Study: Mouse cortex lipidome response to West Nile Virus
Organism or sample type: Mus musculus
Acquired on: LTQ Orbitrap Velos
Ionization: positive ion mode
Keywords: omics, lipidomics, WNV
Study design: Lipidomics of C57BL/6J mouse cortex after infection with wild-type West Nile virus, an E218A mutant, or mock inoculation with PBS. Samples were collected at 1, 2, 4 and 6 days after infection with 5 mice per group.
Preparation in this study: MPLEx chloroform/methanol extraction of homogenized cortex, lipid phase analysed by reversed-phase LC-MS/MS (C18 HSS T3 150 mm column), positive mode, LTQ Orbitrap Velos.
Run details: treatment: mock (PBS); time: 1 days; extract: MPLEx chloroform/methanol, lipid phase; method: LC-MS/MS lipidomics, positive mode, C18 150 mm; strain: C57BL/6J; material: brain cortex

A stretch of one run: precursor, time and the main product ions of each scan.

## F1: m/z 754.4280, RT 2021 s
205.9541 8
222.9942 18
263.9444 6
289.0372 2
363.1001 10
392.3692 2
443.1083 7
448.2741 7
459.0432 2
461.2043 11
466.2892 6
473.4223 5
532.2791 19
613.3981 13
631.4156 71
632.3978 3
655.6298 8
656.5583 4
711.3829 100
712.3579 3
736.3114 8
737.4501 10

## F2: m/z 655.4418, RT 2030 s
266.1142 6
339.1173 7
367.2123 5
463.8887 7
469.2421 6
490.9789 12
493.2864 9
499.4824 7
512.9615 7
531.1862 5
545.4510 10
566.3464 10
567.2887 6
570.2648 31
579.4892 6
583.4153 13
593.2421 5
595.3740 24
597.3670 17
599.3333 100
610.5959 16
611.4988 9
619.7682 11
623.3480 28
634.7263 16
637.4755 16
638.3412 37
640.3783 9

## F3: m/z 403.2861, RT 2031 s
170.0438 10
198.1841 3
200.1698 3
205.9843 26
264.2873 4
320.1967 55
384.3109 5
385.3035 2
386.2544 100

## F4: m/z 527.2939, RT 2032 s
91.0208 7
105.0364 18
109.0314 11
123.0469 43
131.0521 5
133.0313 6
143.0519 24
145.0676 20
157.1040 6
159.0202 6
161.0625 72
175.0782 25
175.1144 33
177.0127 6
207.0234 6
259.0909 37
289.1013 100
307.1116 5
321.1273 33
323.1766 5
335.1217 6
339.1531 16
353.1322 6
357.1636 8
395.2155 69
439.2053 7
495.2674 6
527.2878 16

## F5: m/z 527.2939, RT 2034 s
142.9763 4
174.9655 3
259.0103 7
289.0298 100
321.0875 87
339.1478 2
357.1496 10
395.1808 47
413.1945 16
439.1840 9
495.2436 24
509.3144 3

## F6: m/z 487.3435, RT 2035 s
170.0919 2
205.9767 4
208.0475 8
292.2302 3
348.3110 37
386.2645 11
404.2743 25
431.2265 2
441.4029 2
469.3594 75
470.3428 100
471.3122 6
487.3393 22

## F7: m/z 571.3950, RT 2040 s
197.1743 16
203.0764 3
251.0879 22
312.3520 3
340.0556 19
371.3300 3
466.4995 4
484.4870 5
486.0404 9
486.9488 3
488.2829 11
489.5131 7
507.4492 14
508.4273 28
509.0682 4
510.0346 3
511.3468 9
513.2011 11
515.3383 9
525.2375 5
526.4968 9
528.0696 5
552.4150 5
553.5352 29
554.3072 100
555.1508 6
556.1942 4
562.9902 3

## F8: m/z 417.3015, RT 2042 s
170.0152 9
206.0026 22
212.1736 3
214.2558 2
278.2202 3
304.1960 4
334.2049 50
399.4547 2
400.2659 100

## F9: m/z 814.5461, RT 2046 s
183.9993 19
206.0405 7
207.9990 6
411.4867 4
465.3467 14
511.2138 4
525.9500 5
531.3323 4
554.3406 4
591.4062 5
607.5087 9
608.6196 4
629.4331 13
634.4969 10
647.5377 4
651.7242 10
673.5464 64
716.6053 16
727.4166 59
731.1852 13
739.6704 6
755.6136 11
771.5358 35
775.4923 6
778.6229 11
796.6683 100
798.3447 4
804.9097 5

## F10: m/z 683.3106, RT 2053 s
309.2855 9
541.7458 2
563.7070 2
597.7067 4
598.3445 3
638.3405 11
664.8359 4
666.2412 100

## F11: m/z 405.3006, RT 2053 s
128.9534 2
149.0229 10
170.0959 17
198.2212 6
206.0726 5
207.0756 7
208.0695 55
209.0775 3
264.2678 14
265.2710 2
320.2150 2
321.2164 14
322.2099 100
351.2907 2
387.2632 12
388.2570 93

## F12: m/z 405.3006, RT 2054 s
141.1378 4
148.9483 2
170.0987 8
198.2004 4
200.1582 3
206.0571 3
207.0724 3
207.9957 23
247.0330 7
261.0975 4
264.2485 5
275.1201 2
289.0928 5
319.9780 5
321.2329 2
322.1567 48
387.2047 10
388.2275 100
